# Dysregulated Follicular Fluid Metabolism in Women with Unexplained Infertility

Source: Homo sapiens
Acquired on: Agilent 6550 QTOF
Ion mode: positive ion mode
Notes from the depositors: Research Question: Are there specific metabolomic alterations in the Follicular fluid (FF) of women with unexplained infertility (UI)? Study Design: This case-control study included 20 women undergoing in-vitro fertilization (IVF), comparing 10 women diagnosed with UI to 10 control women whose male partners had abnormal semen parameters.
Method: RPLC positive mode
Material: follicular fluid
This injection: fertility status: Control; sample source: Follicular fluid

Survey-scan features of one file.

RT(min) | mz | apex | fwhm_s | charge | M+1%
17.18 | 132.100 | 1.1e3 | 20 | - | -
17.18 | 192.842 | 1.0e3 | 25 | - | -
17.18 | 250.800 | 1.0e3 | 18 | - | -
17.18 | 306.761 | 9.5e2 | 18 | - | -
17.18 | 173.054 | 9.5e2 | 16 | - | -
17.18 | 151.109 | 8.6e2 | 47 | - | -
17.18 | 274.827 | 6.8e2 | 14 | - | -
17.22 | 152.054 | 7.5e3 | 37 | 1 | 12
17.22 | 137.060 | 1.6e3 | 18 | - | -
17.22 | 190.845 | 1.0e3 | 24 | - | -
17.22 | 231.049 | 8.7e2 | 49 | - | -
17.22 | 118.064 | 8.6e2 | 154 | - | -
17.22 | 156.099 | 6.6e2 | 36 | - | -
17.22 | 185.994 | 5.8e2 | 95 | - | -
17.28 | 113.105 | 3.0e3 | 53 | - | -
17.28 | 144.995 | 1.8e3 | 82 | - | -
17.28 | 201.099 | 7.7e2 | 55 | - | -
17.28 | 165.050 | 6.9e2 | 22 | - | -
17.28 | 206.099 | 6.0e2 | 45 | - | -
17.34 | 141.047 | 1.5e3 | 20 | - | -
17.34 | 169.988 | 1.3e3 | 110 | - | -
17.34 | 145.964 | 1.0e3 | 62 | - | -
17.34 | 103.954 | 9.0e2 | 43 | - | -
17.34 | 189.067 | 6.8e2 | 131 | - | -
17.34 | 127.121 | 6.6e2 | 27 | - | -
17.34 | 143.957 | 5.4e2 | 62 | - | -
17.34 | 286.929 | 4.7e2 | 51 | - | -
17.39 | 175.015 | 5.8e3 | 26 | - | -
17.39 | 117.047 | 2.8e3 | 32 | - | -
17.39 | 101.017 | 2.7e3 | 36 | - | -
17.39 | 195.033 | 2.4e3 | 30 | - | -
17.39 | 131.928 | 2.2e3 | 108 | - | -
17.39 | 192.935 | 1.4e3 | 30 | - | -
17.39 | 207.058 | 1.3e3 | 29 | - | -
17.39 | 250.979 | 1.1e3 | 44 | - | -
17.39 | 156.075 | 9.7e2 | 120 | - | -
17.39 | 222.109 | 9.3e2 | 23 | - | -
17.39 | 190.940 | 8.4e2 | 30 | - | -
17.39 | 204.060 | 7.2e2 | 20 | - | -
17.39 | 121.006 | 6.4e2 | 32 | - | -
17.39 | 147.980 | 6.1e2 | 60 | - | -
17.39 | 268.944 | 5.6e2 | 35 | - | -
17.39 | 184.986 | 5.1e2 | 46 | - | -
17.39 | 245.097 | 4.8e2 | 74 | - | -
17.39 | 248.981 | 4.7e2 | 37 | - | -
17.39 | 114.946 | 4.7e2 | 37 | - | -
17.39 | 105.030 | 4.6e2 | 23 | - | -
17.39 | 206.949 | 4.5e2 | 20 | - | -
17.39 | 188.980 | 4.2e2 | 53 | - | -
17.39 | 187.142 | 4.0e2 | 29 | - | -
17.45 | 163.033 | 1.1e4 | 32 | 1 | 10
17.45 | 162.048 | 8.1e3 | 32 | - | -
17.45 | 160.052 | 7.2e3 | 29 | - | -
17.45 | 161.037 | 4.6e3 | 36 | - | -
17.45 | 197.028 | 4.2e3 | 40 | - | -
17.45 | 147.021 | 3.4e3 | 30 | - | -
17.45 | 213.014 | 2.7e3 | 36 | - | -
17.45 | 137.036 | 2.6e3 | 41 | - | -
17.45 | 189.031 | 2.3e3 | 40 | - | -
17.45 | 221.110 | 2.3e3 | 34 | - | -
17.45 | 191.083 | 2.1e3 | 35 | - | -
17.45 | 139.034 | 1.9e3 | 40 | - | -
17.45 | 175.088 | 1.1e3 | 35 | - | -
17.45 | 102.012 | 1.1e3 | 26 | - | -
17.45 | 219.113 | 1.0e3 | 39 | - | -
17.45 | 205.080 | 1.0e3 | 33 | - | -
17.45 | 136.993 | 8.2e2 | 44 | - | -
17.45 | 138.988 | 7.6e2 | 46 | - | -
17.45 | 181.984 | 7.4e2 | 40 | - | -
17.45 | 300.961 | 7.3e2 | 72 | - | -
17.45 | 171.057 | 6.5e2 | 122 | - | -
17.45 | 360.930 | 6.5e2 | 34 | - | -
17.45 | 248.937 | 6.4e2 | 17 | - | -
17.45 | 326.912 | 5.8e2 | 53 | - | -
17.45 | 216.024 | 5.4e2 | 42 | - | -
17.45 | 192.057 | 5.3e2 | 25 | - | -
17.45 | 203.080 | 5.3e2 | 37 | - | -
17.45 | 220.089 | 5.1e2 | 26 | - | -
17.45 | 215.968 | 4.5e2 | 54 | - | -
17.45 | 140.988 | 4.4e2 | 23 | - | -
17.45 | 478.827 | 4.3e2 | 25 | - | -
17.50 | 209.073 | 5.6e3 | 29 | - | -
17.50 | 114.982 | 3.5e3 | 118 | - | -
17.50 | 131.116 | 2.5e3 | 113 | - | -
17.50 | 193.079 | 2.5e3 | 32 | 1 | 19
17.50 | 219.095 | 2.0e3 | 23 | - | -
17.50 | 237.034 | 2.0e3 | 40 | - | -
17.50 | 200.999 | 1.9e3 | 52 | - | -
17.50 | 238.030 | 1.8e3 | 36 | - | -
17.50 | 229.009 | 1.7e3 | 40 | - | -
17.50 | 133.042 | 1.5e3 | 29 | - | -
17.50 | 221.073 | 1.5e3 | 44 | - | -
17.50 | 278.965 | 1.3e3 | 31 | - | -
17.50 | 163.069 | 1.2e3 | 16 | - | -
17.50 | 144.980 | 1.1e3 | 61 | - | -
17.50 | 149.035 | 1.1e3 | 25 | - | -
17.50 | 203.045 | 1.1e3 | 34 | - | -
17.50 | 138.962 | 1.0e3 | 23 | - | -
17.50 | 216.966 | 9.9e2 | 46 | - | -
17.50 | 179.988 | 9.8e2 | 56 | - | -
17.50 | 161.070 | 9.6e2 | 31 | - | -
17.50 | 157.972 | 9.4e2 | 63 | - | -
17.50 | 271.055 | 8.6e2 | 29 | - | -
17.50 | 256.969 | 8.0e2 | 61 | - | -
17.50 | 328.954 | 7.9e2 | 107 | - | -
17.50 | 116.974 | 7.7e2 | 16 | - | -
17.50 | 319.014 | 7.6e2 | 29 | - | -
17.50 | 199.085 | 7.5e2 | 56 | - | -
17.50 | 180.949 | 6.5e2 | 29 | - | -
17.50 | 128.949 | 6.0e2 | 136 | - | -
17.50 | 235.001 | 5.9e2 | 20 | - | -
17.50 | 212.017 | 5.5e2 | 45 | - | -
17.50 | 223.089 | 5.2e2 | 38 | - | -
17.50 | 400.861 | 5.0e2 | 25 | - | -
17.50 | 156.009 | 4.9e2 | 20 | - | -
17.50 | 302.955 | 4.2e2 | 27 | - | -
17.50 | 211.084 | 3.9e2 | 27 | - | -
17.50 | 496.838 | 3.3e2 | 20 | - | -
17.55 | 199.998 | 5.9e3 | 55 | - | -
17.55 | 255.044 | 5.8e3 | 46 | 1 | 22
17.55 | 259.053 | 3.6e3 | 34 | 1 | 13
17.55 | 239.048 | 3.5e3 | 36 | - | -
17.55 | 239.029 | 3.0e3 | 23 | - | -
17.55 | 211.018 | 3.0e3 | 35 | - | -
17.55 | 217.012 | 2.5e3 | 151 | - | -
17.55 | 214.969 | 2.4e3 | 40 | - | -
17.55 | 161.051 | 2.3e3 | 34 | - | -
17.55 | 207.078 | 2.2e3 | 32 | - | -
17.55 | 172.014 | 1.8e3 | 73 | - | -
17.55 | 273.010 | 1.8e3 | 35 | - | -
17.55 | 241.044 | 1.6e3 | 51 | - | -
17.55 | 156.975 | 1.6e3 | 77 | - | -
17.55 | 179.022 | 1.4e3 | 13 | - | -
17.55 | 215.014 | 1.1e3 | 36 | - | -
17.55 | 146.060 | 9.0e2 | 59 | - | -
17.55 | 178.993 | 8.6e2 | 52 | - | -
17.55 | 285.054 | 7.9e2 | 40 | - | -
17.55 | 269.059 | 7.0e2 | 45 | - | -
17.55 | 231.025 | 6.9e2 | 53 | - | -
17.55 | 158.073 | 6.8e2 | 103 | - | -
17.55 | 297.087 | 5.9e2 | 35 | - | -
17.55 | 271.074 | 5.7e2 | 23 | - | -
17.55 | 418.902 | 5.4e2 | 33 | - | -
17.55 | 224.997 | 5.3e2 | 25 | - | -
17.55 | 268.919 | 5.0e2 | 40 | - | -
17.55 | 428.918 | 4.6e2 | 113 | - | -
17.55 | 178.954 | 4.3e2 | 16 | - | -
17.55 | 140.960 | 4.3e2 | 64 | - | -
17.55 | 107.024 | 4.2e2 | 55 | - | -
17.55 | 386.930 | 4.1e2 | 19 | - | -
17.55 | 396.919 | 3.9e2 | 22 | - | -
17.55 | 518.821 | 3.4e2 | 20 | - | -
17.60 | 258.039 | 3.1e3 | 51 | - | -
17.60 | 287.050 | 1.8e3 | 44 | - | -
17.60 | 376.894 | 1.7e3 | 145 | - | -
17.60 | 329.026 | 1.5e3 | 37 | - | -
17.60 | 204.004 | 1.2e3 | 103 | - | -
17.60 | 159.058 | 1.1e3 | 37 | - | -
17.60 | 159.042 | 1.1e3 | 89 | - | -
17.60 | 227.014 | 9.8e2 | 29 | - | -
17.60 | 102.946 | 8.7e2 | 95 | - | -
17.60 | 190.067 | 7.3e2 | 53 | - | -
17.60 | 157.050 | 7.2e2 | 32 | - | -
17.60 | 238.990 | 7.0e2 | 37 | - | -
17.60 | 334.018 | 6.5e2 | 82 | - | -
17.60 | 123.017 | 6.2e2 | 47 | - | -
17.60 | 310.306 | 5.9e2 | 85 | - | -
17.60 | 105.952 | 5.6e2 | 33 | - | -
17.60 | 284.927 | 5.5e2 | 49 | - | -
17.60 | 146.977 | 5.4e2 | 62 | - | -
17.60 | 298.972 | 4.2e2 | 46 | - | -
17.60 | 486.794 | 4.1e2 | 19 | - | -
17.60 | 383.325 | 4.0e2 | 170 | - | -
17.60 | 290.990 | 3.9e2 | 33 | - | -
17.67 | 240.025 | 2.6e3 | 45 | - | -
17.67 | 198.003 | 2.4e3 | 46 | - | -
17.67 | 333.021 | 1.5e3 | 44 | - | -
17.67 | 277.973 | 8.7e2 | 125 | - | -
17.67 | 167.140 | 7.8e2 | 58 | - | -
17.67 | 275.007 | 6.7e2 | 35 | - | -
17.67 | 357.056 | 6.5e2 | 74 | - | -
17.67 | 345.021 | 6.5e2 | 52 | - | -
17.67 | 129.053 | 6.3e2 | 49 | - | -
17.67 | 392.948 | 6.0e2 | 77 | - | -
17.67 | 258.965 | 5.4e2 | 154 | - | -
17.67 | 115.979 | 4.6e2 | 71 | - | -
17.67 | 134.067 | 4.5e2 | 29 | - | -
17.67 | 334.945 | 4.5e2 | 69 | - | -
17.67 | 194.006 | 4.4e2 | 45 | - | -
17.67 | 235.069 | 4.3e2 | 43 | - | -
17.67 | 169.054 | 3.9e2 | 16 | - | -
17.67 | 161.995 | 3.9e2 | 18 | - | -
17.67 | 377.893 | 3.9e2 | 43 | - | -
17.67 | 207.982 | 3.6e2 | 42 | - | -
17.72 | 274.979 | 1.9e3 | 97 | - | -
17.72 | 335.035 | 1.2e3 | 49 | - | -
17.72 | 270.914 | 1.1e3 | 40 | - | -
17.72 | 258.925 | 9.3e2 | 53 | - | -
17.72 | 378.935 | 7.9e2 | 53 | - | -
17.72 | 111.982 | 7.3e2 | 71 | - | -
17.72 | 199.975 | 6.6e2 | 44 | - | -
17.72 | 297.997 | 6.6e2 | 121 | - | -
17.72 | 275.978 | 6.5e2 | 75 | - | -
17.72 | 434.852 | 6.3e2 | 190 | - | -
17.72 | 317.964 | 3.9e2 | 53 | - | -
17.76 | 276.975 | 3.1e3 | 150 | - | -
17.76 | 128.998 | 1.6e3 | 115 | - | -
17.76 | 317.008 | 1.6e3 | 128 | - | -
17.76 | 100.036 | 8.1e2 | 67 | - | -
17.76 | 149.997 | 3.2e2 | 17 | - | -
17.81 | 141.957 | 2.8e3 | 135 | - | -
17.81 | 159.970 | 1.8e3 | 93 | - | -
17.81 | 172.003 | 1.6e3 | 89 | - | -
17.81 | 112.976 | 1.2e3 | 68 | - | -
17.81 | 316.967 | 1.2e3 | 47 | - | -
17.81 | 171.979 | 6.4e2 | 106 | - | -
17.81 | 160.972 | 4.9e2 | 29 | - | -
17.81 | 378.890 | 4.3e2 | 56 | - | -
17.81 | 279.229 | 3.7e2 | 33 | - | -
17.86 | 144.062 | 5.6e2 | 159 | - | -
17.86 | 147.945 | 4.9e2 | 40 | - | -
17.86 | 116.970 | 4.8e2 | 35 | - | -
17.86 | 219.022 | 4.6e2 | 22 | - | -
17.86 | 400.854 | 3.1e2 | 30 | - | -
17.90 | 187.002 | 1.6e3 | 152 | - | -
17.90 | 128.961 | 7.7e2 | 95 | - | -
17.90 | 169.048 | 6.0e2 | 63 | - | -
17.90 | 109.025 | 4.6e2 | 97 | - | -
17.90 | 134.059 | 4.3e2 | 14 | - | -
17.90 | 317.242 | 4.0e2 | 17 | - | -
17.90 | 297.072 | 3.6e2 | 14 | - | -
17.94 | 154.987 | 8.8e2 | 80 | - | -
17.94 | 215.085 | 5.9e2 | 49 | - | -
17.94 | 200.085 | 5.7e2 | 26 | - | -
17.94 | 172.953 | 4.4e2 | 64 | - | -
17.94 | 207.134 | 4.1e2 | 24 | - | -
17.94 | 214.048 | 3.9e2 | 18 | - | -
18.00 | 155.973 | 1.0e3 | 90 | - | -
18.00 | 175.974 | 4.6e2 | 25 | - | -
18.00 | 343.963 | 4.1e2 | 18 | - | -
18.05 | 114.062 | 1.0e3 | 114 | - | -
18.05 | 133.926 | 9.0e2 | 102 | - | -
18.05 | 146.948 | 5.4e2 | 60 | - | -
18.05 | 150.054 | 5.4e2 | 26 | - | -
18.05 | 219.017 | 5.0e2 | 18 | - | -
18.05 | 197.077 | 3.9e2 | 17 | - | -
18.05 | 101.076 | 3.7e2 | 18 | - | -
18.05 | 194.839 | 3.2e2 | 17 | - | -
18.09 | 129.970 | 8.8e2 | 89 | - | -
18.09 | 159.063 | 6.4e2 | 39 | - | -
18.09 | 243.949 | 5.3e2 | 18 | - | -
18.09 | 165.015 | 4.5e2 | 50 | - | -
18.09 | 248.803 | 4.0e2 | 51 | - | -
18.09 | 177.124 | 3.3e2 | 16 | - | -
18.13 | 195.085 | 8.2e2 | 139 | - | -
18.13 | 120.087 | 6.4e2 | 21 | - | -
18.13 | 310.756 | 4.8e2 | 44 | - | -
18.16 | 136.038 | 7.8e2 | 68 | - | -
18.16 | 216.061 | 3.8e2 | 20 | - | -
18.16 | 358.872 | 3.7e2 | 23 | - | -
18.16 | 224.996 | 3.7e2 | 16 | - | -
18.21 | 141.037 | 1.1e3 | 51 | - | -
18.21 | 199.042 | 6.2e2 | 20 | - | -
18.21 | 102.053 | 5.1e2 | 75 | - | -
18.21 | 200.090 | 4.6e2 | 17 | - | -
18.21 | 120.100 | 4.4e2 | 24 | - | -
18.21 | 114.965 | 4.1e2 | 45 | - | -
18.21 | 105.952 | 3.7e2 | 11 | - | -
18.25 | 203.048 | 7.6e2 | 40 | - | -
18.25 | 146.080 | 7.6e2 | 26 | - | -
18.25 | 139.961 | 4.5e2 | 12 | - | -
18.25 | 210.075 | 4.2e2 | 19 | - | -
18.25 | 313.269 | 3.3e2 | 38 | - | -
18.25 | 177.934 | 3.0e2 | 28 | - | -
18.25 | 486.794 | 2.6e2 | 14 | - | -
18.29 | 164.922 | 8.1e2 | 45 | - | -
18.29 | 122.024 | 5.1e2 | 52 | - | -
18.29 | 210.110 | 4.3e2 | 11 | - | -
18.29 | 115.957 | 4.1e2 | 38 | - | -
18.29 | 255.104 | 4.0e2 | 22 | - | -
18.29 | 128.575 | 3.3e2 | 36 | - | -
18.31 | 188.063 | 6.5e2 | 14 | - | -
18.31 | 215.089 | 6.4e2 | 72 | - | -
18.31 | 237.061 | 5.0e2 | 84 | - | -
18.31 | 126.056 | 4.6e2 | 29 | - | -
18.31 | 166.084 | 4.4e2 | 29 | - | -
18.31 | 105.042 | 4.0e2 | 39 | - | -
18.31 | 170.045 | 3.3e2 | 15 | - | -
18.31 | 165.125 | 2.8e2 | 26 | - | -
18.34 | 284.931 | 5.5e2 | 100 | - | -
18.34 | 317.237 | 4.0e2 | 10 | - | -
18.34 | 179.140 | 3.4e2 | 22 | - | -
18.34 | 151.936 | 3.3e2 | 22 | - | -
18.40 | 157.970 | 6.0e2 | 34 | - | -
18.40 | 138.988 | 4.5e2 | 23 | - | -
18.40 | 131.048 | 4.5e2 | 16 | - | -
18.40 | 150.983 | 4.4e2 | 33 | - | -
18.40 | 207.096 | 4.0e2 | 39 | - | -
18.40 | 183.064 | 3.0e2 | 14 | - | -
18.44 | 265.058 | 9.2e2 | 11 | - | -
18.44 | 203.048 | 7.4e2 | 49 | - | -
18.44 | 155.068 | 5.5e2 | 51 | - | -
18.44 | 209.113 | 4.9e2 | 34 | - | -
18.44 | 267.075 | 3.9e2 | 33 | - | -
18.44 | 297.239 | 3.2e2 | 23 | - | -
18.48 | 192.014 | 9.7e2 | 87 | - | -
18.48 | 209.149 | 4.7e2 | 14 | - | -
18.48 | 244.866 | 4.6e2 | 97 | - | -
18.48 | 184.985 | 4.3e2 | 63 | - | -
18.52 | 112.976 | 1.3e3 | 137 | - | -
18.52 | 199.085 | 8.9e2 | 16 | - | -
18.52 | 370.877 | 6.1e2 | 161 | - | -
18.52 | 301.963 | 5.3e2 | 139 | - | -
18.52 | 119.893 | 4.9e2 | 94 | - | -
18.52 | 131.012 | 4.8e2 | 30 | - | -
18.52 | 131.084 | 4.7e2 | 130 | - | -
18.52 | 124.082 | 4.4e2 | 42 | - | -
18.52 | 362.696 | 4.0e2 | 27 | - | -
18.56 | 172.010 | 1.3e3 | 28 | - | -
18.56 | 160.002 | 6.0e2 | 68 | - | -
18.56 | 259.081 | 5.9e2 | 67 | - | -
18.56 | 110.540 | 3.9e2 | 22 | - | -
18.56 | 219.020 | 3.7e2 | 22 | - | -
18.56 | 226.888 | 3.4e2 | 20 | - | -
18.56 | 218.042 | 3.1e2 | 11 | - | -
18.60 | 109.039 | 1.2e3 | 202 | - | -
18.60 | 165.061 | 6.1e2 | 62 | - | -
18.60 | 101.992 | 6.0e2 | 110 | - | -
18.60 | 117.991 | 6.0e2 | 166 | - | -
18.60 | 213.070 | 4.3e2 | 46 | - | -
18.60 | 520.501 | 4.1e2 | 22 | - | -
18.60 | 269.059 | 3.8e2 | 20 | - | -
18.62 | 174.054 | 1.1e3 | 140 | - | -
18.62 | 133.983 | 1.0e3 | 90 | - | -
18.62 | 300.911 | 1.0e3 | 77 | - | -
18.62 | 215.055 | 7.5e2 | 89 | - | -
18.62 | 111.008 | 6.6e2 | 15 | - | -
18.62 | 146.089 | 4.9e2 | 17 | - | -
18.62 | 254.085 | 4.3e2 | 25 | - | -
18.62 | 224.997 | 3.8e2 | 22 | - | -
18.62 | 221.022 | 3.5e2 | 22 | - | -
18.62 | 279.228 | 3.1e2 | 25 | - | -
18.66 | 252.898 | 1.0e3 | 100 | - | -
18.66 | 302.908 | 8.3e2 | 94 | - | -
18.66 | 180.950 | 6.9e2 | 20 | - | -
18.66 | 283.259 | 5.6e2 | 138 | - | -
18.66 | 241.952 | 5.2e2 | 137 | - | -
18.66 | 204.885 | 4.9e2 | 95 | - | -
18.66 | 206.098 | 4.6e2 | 62 | - | -
18.66 | 146.030 | 4.3e2 | 23 | - | -
18.66 | 101.058 | 4.2e2 | 89 | - | -
18.66 | 320.969 | 3.3e2 | 41 | - | -
18.66 | 238.990 | 3.2e2 | 40 | - | -
18.66 | 223.129 | 2.9e2 | 36 | - | -
18.70 | 158.017 | 6.8e2 | 106 | - | -
18.70 | 312.937 | 6.8e2 | 118 | 3 | 48
18.70 | 149.034 | 6.0e2 | 22 | - | -
18.70 | 195.003 | 5.5e2 | 34 | - | -
18.70 | 179.103 | 5.3e2 | 56 | - | -
18.70 | 286.930 | 5.2e2 | 121 | - | -
18.70 | 147.945 | 4.6e2 | 73 | - | -
18.70 | 165.017 | 4.3e2 | 14 | - | -
18.70 | 145.997 | 3.8e2 | 40 | - | -
18.70 | 197.078 | 3.4e2 | 17 | - | -
18.76 | 172.015 | 1.4e3 | 49 | - | -
18.76 | 262.927 | 7.2e2 | 96 | - | -
18.76 | 116.010 | 6.4e2 | 161 | - | -
18.76 | 173.020 | 5.9e2 | 21 | - | -
18.76 | 138.023 | 4.2e2 | 60 | - | -
18.76 | 343.964 | 4.0e2 | 83 | - | -
18.76 | 362.861 | 3.8e2 | 60 | - | -
18.76 | 178.104 | 3.8e2 | 54 | - | -
18.81 | 148.002 | 5.3e2 | 54 | - | -
18.81 | 150.983 | 4.6e2 | 46 | - | -
18.81 | 281.089 | 4.0e2 | 49 | - | -
18.81 | 317.240 | 4.0e2 | 52 | - | -
18.81 | 377.894 | 3.6e2 | 46 | - | -
18.81 | 331.022 | 3.6e2 | 25 | - | -
18.81 | 133.061 | 3.6e2 | 21 | - | -
18.81 | 360.865 | 3.4e2 | 21 | - | -
18.85 | 133.969 | 1.2e3 | 121 | - | -
18.85 | 140.031 | 9.7e2 | 27 | - | -
18.85 | 157.050 | 9.5e2 | 148 | - | -
18.85 | 199.089 | 8.9e2 | 17 | - | -
18.85 | 146.079 | 7.5e2 | 35 | - | -
18.85 | 153.052 | 6.5e2 | 41 | - | -
18.85 | 194.010 | 5.2e2 | 78 | - | -
18.85 | 150.054 | 4.8e2 | 23 | - | -
18.85 | 175.993 | 4.1e2 | 21 | - | -
18.85 | 204.061 | 3.8e2 | 15 | - | -
18.85 | 110.973 | 3.7e2 | 16 | - | -
18.90 | 157.973 | 6.0e2 | 43 | - | -
18.90 | 216.966 | 5.8e2 | 139 | - | -
18.90 | 209.114 | 5.3e2 | 21 | - | -
18.90 | 153.064 | 5.2e2 | 45 | - | -
18.90 | 211.084 | 5.1e2 | 33 | - | -
18.90 | 229.064 | 4.9e2 | 105 | - | -
18.90 | 180.987 | 4.3e2 | 62 | - | -
18.90 | 140.988 | 4.2e2 | 21 | - | -
18.90 | 252.106 | 4.1e2 | 97 | - | -
